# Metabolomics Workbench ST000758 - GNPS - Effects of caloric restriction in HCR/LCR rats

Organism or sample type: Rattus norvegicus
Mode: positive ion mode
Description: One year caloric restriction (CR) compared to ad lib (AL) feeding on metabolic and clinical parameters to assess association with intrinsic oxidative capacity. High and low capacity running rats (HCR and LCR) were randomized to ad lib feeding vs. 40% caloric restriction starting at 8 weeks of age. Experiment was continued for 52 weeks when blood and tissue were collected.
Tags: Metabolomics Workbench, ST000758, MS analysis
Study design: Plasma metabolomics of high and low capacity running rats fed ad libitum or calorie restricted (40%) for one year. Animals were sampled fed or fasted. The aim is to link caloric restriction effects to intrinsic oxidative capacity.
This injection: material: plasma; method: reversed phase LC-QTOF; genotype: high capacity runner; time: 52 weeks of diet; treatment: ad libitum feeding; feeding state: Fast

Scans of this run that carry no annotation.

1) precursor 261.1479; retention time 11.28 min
m/z: 89.0610, 98.9757, 99.9790, 102.9725, 116.9863, 140.0031, 141.0044, 141.0374, 142.0365, 143.0386, 157.0580, 158.9970, 159.0312, 159.0408, 159.9275, 159.9659, 159.9972, 160.0329, 177.0101, 177.0402, 178.0110, 178.0469, 200.9269, 201.0075, 201.0729, 226.1862, 242.9716, 244.1511
INTENSITY: 6, 100, 20, 7, 15, 26, 9, 20, 6, 6, 4, 19, 14, 4, 4, 6, 17, 19, 12, 10, 13, 6, 5, 9, 35, 20, 5, 3

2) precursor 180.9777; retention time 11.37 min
m/z: 54.9912, 61.0675, 64.9275, 77.0421, 81.0433, 97.0667, 97.9556, 98.9762, 103.1124, 103.9549, 105.0356, 116.9864, 120.9647, 121.1242, 121.9635, 135.0836, 139.9691, 140.0034, 140.0698, 152.0602, 162.9895, 163.0355, 163.0792, 180.9815
INTENSITY: 13, 61, 14, 42, 12, 13, 17, 100, 25, 18, 16, 39, 14, 79, 37, 20, 90, 20, 5, 47, 6, 11, 22, 49

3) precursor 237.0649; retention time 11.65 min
m/z: 56.9680, 88.1143, 88.9374, 98.9761, 116.9679, 116.9848, 134.9762, 158.9958, 159.0332, 177.0067, 177.0426, 195.0350, 195.9505, 219.0543, 219.0915, 219.1328
INTENSITY: 2, 6, 3, 100, 31, 6, 2, 54, 31, 14, 10, 40, 2, 15, 4, 2

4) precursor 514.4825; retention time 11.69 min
m/z: 88.1125, 241.0923, 497.3543, 497.4538, 514.4823
INTENSITY: 97, 9, 6, 13, 100

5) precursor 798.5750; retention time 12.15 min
m/z: 113.1325, 149.0229, 167.0342, 261.1496, 279.1598, 391.2831, 408.3088, 780.5548, 798.5818
INTENSITY: 3, 19, 6, 3, 9, 100, 3, 2, 18

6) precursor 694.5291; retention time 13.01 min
m/z: 407.2551, 579.5339, 677.5754, 694.5358
INTENSITY: 2, 100, 2, 27

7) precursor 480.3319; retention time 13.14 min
m/z: 88.1131, 89.1165, 90.1197, 102.1292, 223.0626, 281.0508, 445.3628, 463.3772, 480.3314
INTENSITY: 100, 35, 3, 5, 3, 3, 3, 8, 12

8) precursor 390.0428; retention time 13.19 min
m/z: 88.1141, 102.1267, 117.0728, 129.0531, 149.0228, 171.1175, 207.0862, 223.0647, 239.0521, 263.2339, 294.9030, 303.9850, 304.8325, 330.0036, 337.2966, 346.0250, 349.0573, 349.1805, 355.0640, 355.0800, 355.2036, 355.2501, 355.2838, 373.1960, 373.2296, 373.2545, 373.3135, 390.0414
INTENSITY: 20, 26, 11, 13, 11, 10, 18, 17, 11, 30, 16, 16, 18, 16, 11, 16, 30, 22, 20, 36, 21, 42, 100, 14, 24, 24, 78, 17

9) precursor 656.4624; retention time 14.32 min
m/z: 183.1730, 252.9819, 281.0169, 297.0145, 299.0209, 309.0460, 325.0361, 327.0578, 337.0743, 355.0914, 383.3181, 411.3400, 439.3772, 467.4081, 495.4416, 549.2935, 579.3401, 591.3738, 596.1024, 609.3763, 621.4208, 621.4418, 621.5574, 639.4323, 639.4719, 656.4650
INTENSITY: 4, 5, 9, 10, 4, 41, 14, 26, 15, 2, 7, 11, 48, 8, 5, 19, 16, 60, 5, 10, 26, 3, 3, 34, 2, 100

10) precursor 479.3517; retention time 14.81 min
m/z: 88.1133, 89.1166
INTENSITY: 100, 22

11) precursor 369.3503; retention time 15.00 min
m/z: 95.0871, 102.1293, 109.1023, 133.1007, 135.1158, 147.1166, 149.1309, 161.1316, 163.1498, 164.9530, 175.1469, 178.9602, 182.9656, 189.1618, 192.9602, 201.1617, 203.1800, 215.1794, 221.0097, 233.2242, 243.2097, 257.2227, 266.9787, 273.2564, 287.2707, 311.1255, 327.0766, 369.3511
INTENSITY: 2, 3, 2, 1, 4, 6, 2, 8, 2, 13, 3, 2, 5, 2, 5, 2, 3, 2, 2, 2, 2, 2, 56, 2, 2, 4, 2, 100

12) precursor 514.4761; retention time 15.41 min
m/z: 88.1132, 102.1303, 289.9578, 429.1168, 514.4757
INTENSITY: 100, 8, 4, 5, 56
